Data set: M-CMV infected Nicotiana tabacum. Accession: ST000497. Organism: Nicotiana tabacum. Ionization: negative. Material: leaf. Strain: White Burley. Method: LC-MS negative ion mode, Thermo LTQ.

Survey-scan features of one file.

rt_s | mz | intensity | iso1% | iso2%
333 | 523.4 | 1.4e3 | - | -
333 | 251.2 | 1.3e3 | - | -
333 | 456.6 | 1.1e3 | - | -
333 | 780.6 | 1.1e3 | - | -
333 | 502.6 | 9.4e2 | - | -
333 | 820.5 | 5.1e3 | 67 | -
333 | 751.5 | 4.4e3 | - | -
333 | 883.3 | 3.5e3 | - | -
333 | 463.6 | 2.7e3 | - | -
333 | 383.5 | 2.3e3 | - | -
333 | 300.7 | 2.0e3 | - | -
333 | 478.6 | 1.8e3 | - | -
333 | 215.2 | 1.8e3 | - | -
333 | 904.5 | 1.5e3 | - | -
333 | 553.6 | 1.4e3 | - | -
333 | 958.5 | 1.4e3 | - | -
333 | 209.1 | 1.3e3 | - | -
333 | 231.2 | 1.3e3 | - | -
333 | 934.5 | 1.2e3 | - | -
334 | 409.4 | 4.8e3 | - | -
334 | 489.4 | 3.8e3 | - | -
334 | 592.7 | 2.6e3 | - | -
334 | 955.5 | 1.8e3 | - | -
334 | 381.4 | 5.8e3 | - | -
334 | 680.7 | 5.3e3 | - | -
334 | 637.5 | 4.4e3 | - | -
334 | 407.7 | 2.5e3 | - | -
334 | 750.7 | 2.3e3 | - | -
334 | 683.6 | 2.3e3 | - | -
334 | 682.3 | 1.9e3 | - | -
334 | 552.8 | 1.2e3 | - | -
334 | 666.0 | 3.0e3 | - | -
334 | 361.4 | 1.8e3 | - | -
335 | 714.7 | 4.3e3 | 44 | -
335 | 420.7 | 3.4e3 | - | -
335 | 931.9 | 2.5e3 | - | -
335 | 349.4 | 2.1e3 | - | -
335 | 699.6 | 2.0e3 | - | -
335 | 973.6 | 1.7e3 | - | -
335 | 725.5 | 1.6e3 | - | -
335 | 727.5 | 1.5e3 | - | -
335 | 391.3 | 1.4e3 | - | -
335 | 509.5 | 5.3e3 | - | -
335 | 392.2 | 4.8e3 | - | -
335 | 587.4 | 4.3e3 | 50 | -
335 | 843.8 | 3.6e3 | - | -
335 | 653.2 | 3.5e3 | - | -
335 | 749.5 | 3.5e3 | - | -
335 | 821.2 | 3.4e3 | - | -
335 | 700.9 | 2.6e3 | - | -
335 | 128.1 | 2.3e3 | - | -
335 | 425.5 | 2.3e3 | - | -
335 | 802.8 | 2.1e3 | - | -
335 | 643.4 | 1.9e3 | - | -
335 | 558.1 | 1.9e3 | - | -
335 | 656.5 | 1.7e3 | - | -
335 | 899.6 | 1.5e3 | - | -
335 | 947.5 | 1.3e3 | - | -
336 | 864.3 | 5.7e3 | - | -
336 | 773.1 | 4.7e3 | - | -
336 | 803.6 | 3.5e3 | - | -
336 | 676.9 | 3.0e3 | - | -
336 | 822.1 | 2.9e3 | - | -
336 | 639.8 | 2.8e3 | - | -
336 | 699.2 | 2.5e3 | - | -
336 | 933.5 | 2.2e3 | - | -
336 | 807.3 | 2.1e3 | - | -
336 | 971.5 | 1.5e3 | - | -
336 | 903.1 | 1.4e3 | - | -
336 | 691.6 | 5.6e3 | 70 | -
336 | 782.7 | 4.1e3 | - | -
336 | 681.3 | 4.0e3 | - | -
336 | 694.6 | 3.7e3 | - | -
336 | 702.7 | 2.6e3 | - | -
336 | 883.2 | 2.3e3 | - | -
336 | 941.8 | 2.2e3 | - | -
336 | 625.2 | 2.0e3 | - | -
336 | 896.2 | 1.9e3 | - | -
336 | 623.7 | 1.9e3 | - | -
336 | 508.8 | 1.6e3 | - | -
336 | 523.7 | 1.5e3 | - | -
337 | 352.7 | 5.7e3 | - | -
337 | 395.3 | 2.2e3 | - | -
337 | 837.5 | 1.4e3 | - | -
337 | 231.2 | 1.0e3 | - | -
337 | 889.3 | 5.4e3 | - | -
337 | 353.4 | 4.2e3 | - | -
337 | 423.4 | 3.4e3 | 34 | -
337 | 956.6 | 2.7e3 | - | -
337 | 954.6 | 2.7e3 | - | -
337 | 429.3 | 2.0e3 | - | -
337 | 296.6 | 1.8e3 | - | -
337 | 685.9 | 1.6e3 | - | -
337 | 538.5 | 1.5e3 | - | -
337 | 324.5 | 1.3e3 | - | -
337 | 704.7 | 1.3e3 | - | -
337 | 882.6 | 1.2e3 | - | -
337 | 393.5 | 4.9e3 | - | -
337 | 870.3 | 4.8e3 | - | -
337 | 856.4 | 3.8e3 | - | -
